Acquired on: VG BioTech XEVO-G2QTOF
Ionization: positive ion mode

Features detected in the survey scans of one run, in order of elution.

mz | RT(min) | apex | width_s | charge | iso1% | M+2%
157.995 | 14.69 | 1.5e2 | 5 | - | - | -
142.959 | 14.71 | 3.4e2 | 11 | - | - | -
184.985 | 14.71 | 2.6e2 | 1 | - | - | -
183.960 | 14.71 | 1.3e2 | 1 | - | - | -
130.008 | 14.72 | 2.0e2 | 9 | - | - | -
145.951 | 14.72 | 1.8e2 | 3 | - | - | -
161.967 | 14.72 | 1.4e2 | 2 | - | - | -
128.972 | 14.72 | 1.2e2 | 2 | - | - | -
303.881 | 14.72 | 1.2e2 | 4 | - | - | -
145.929 | 14.73 | 3.5e2 | 4 | - | - | -
182.981 | 14.73 | 2.0e2 | 2 | - | - | -
171.992 | 14.73 | 1.5e2 | 2 | - | - | -
182.962 | 14.73 | 2.0e2 | 4 | - | - | -
136.951 | 14.74 | 2.0e2 | 7 | - | - | -
147.932 | 14.74 | 1.5e2 | 3 | - | - | -
142.963 | 14.75 | 2.7e2 | 1 | - | - | -
96.960 | 14.75 | 2.6e2 | 2 | - | - | -
114.971 | 14.76 | 1.2e2 | 2 | - | - | -
97.968 | 14.77 | 2.7e2 | 7 | - | - | -
156.965 | 14.77 | 2.2e2 | 4 | - | - | -
139.965 | 14.77 | 2.0e2 | 2 | - | - | -
169.981 | 14.77 | 1.2e2 | 2 | - | - | -
258.887 | 14.78 | 1.6e2 | 5 | - | - | -
223.067 | 14.78 | 1.2e2 | 6 | - | - | -
164.946 | 14.78 | 1.2e2 | 7 | - | - | -
114.960 | 14.79 | 1.2e2 | 1 | - | - | -
158.001 | 14.79 | 2.6e2 | 4 | - | - | -
145.934 | 14.79 | 2.0e2 | 4 | - | - | -
107.946 | 14.79 | 1.5e2 | 4 | - | - | -
153.127 | 14.79 | 1.3e2 | 3 | - | - | -
182.961 | 14.79 | 1.3e2 | 5 | - | - | -
184.982 | 14.82 | 2.0e2 | 3 | - | - | -
169.976 | 14.82 | 1.6e2 | 3 | - | - | -
142.954 | 14.82 | 1.3e2 | 4 | - | - | -
147.927 | 14.83 | 1.2e2 | 3 | - | - | -
159.960 | 14.84 | 1.9e2 | 7 | - | - | -
126.956 | 14.85 | 2.0e2 | 3 | - | - | -
187.958 | 14.85 | 1.6e2 | 4 | - | - | -
147.933 | 14.85 | 2.0e2 | 1 | - | - | -
154.962 | 14.86 | 1.2e2 | 6 | - | - | -
146.935 | 14.87 | 1.8e2 | 7 | - | - | -
158.001 | 14.87 | 2.0e2 | 2 | - | - | -
97.964 | 14.87 | 1.9e2 | 2 | - | - | -
154.968 | 14.87 | 1.3e2 | 2 | - | - | -
89.939 | 14.90 | 1.4e2 | 2 | - | - | -
130.009 | 14.90 | 1.8e2 | 5 | - | - | -
130.004 | 14.91 | 1.2e2 | 2 | - | - | -
147.930 | 14.92 | 1.2e2 | 3 | - | - | -
182.963 | 14.92 | 1.9e2 | 2 | - | - | -
153.126 | 14.93 | 1.3e2 | 4 | - | - | -
187.963 | 14.94 | 1.9e2 | 5 | - | - | -
133.950 | 14.95 | 1.4e2 | 3 | - | - | -
145.956 | 14.98 | 1.6e2 | 3 | - | - | -
